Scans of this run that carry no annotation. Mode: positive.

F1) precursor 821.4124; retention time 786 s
(760.4937,12.6)  (687.4504,24.9)  (686.4406,55.8)  (685.4312,100.0)  (486.9527,9.2)
(414.8475,8.7)  (226.9517,14.5)  (177.0713,8.8)  (157.1391,9.2)  (81.0272,9.3)

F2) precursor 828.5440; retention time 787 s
(761.4852,22.0)  (760.4876,46.3)  (352.9012,22.2)  (216.9225,20.0)  (169.1286,18.5)
(166.0971,100.0)  (165.1169,20.2)  (165.0863,17.0)  (164.1172,14.8)  (124.0868,19.1)

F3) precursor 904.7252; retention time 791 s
(735.4643,11.2)  (664.4485,10.4)  (663.4513,22.2)  (566.8859,10.1)  (498.8951,12.7)
(362.9254,22.2)  (244.1651,14.6)  (243.2886,16.3)  (242.2821,100.0)  (226.9474,24.7)

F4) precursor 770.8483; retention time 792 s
(498.9090,12.4)  (430.9140,19.7)  (362.9208,33.9)  (296.9888,7.2)  (294.9411,14.1)
(226.9499,100.0)  (158.9625,41.7)  (110.0685,16.3)  (109.0751,11.0)  (90.9773,15.9)

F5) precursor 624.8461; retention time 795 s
(396.8777,14.7)  (352.8958,13.5)  (352.2896,14.0)  (294.8661,13.3)  (284.9020,15.1)
(226.9491,100.0)  (216.9218,31.0)  (169.8840,14.0)  (158.9658,36.9)  (90.9750,13.1)

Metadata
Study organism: Homo sapiens
Instrument: maXis
Preparation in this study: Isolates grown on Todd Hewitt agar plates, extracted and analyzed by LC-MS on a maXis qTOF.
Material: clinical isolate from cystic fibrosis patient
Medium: Todd Hewitt agar
Title: CF Strains Todd Hewitt Agar
Tags: Cystic fibrosis, bacterial isolates
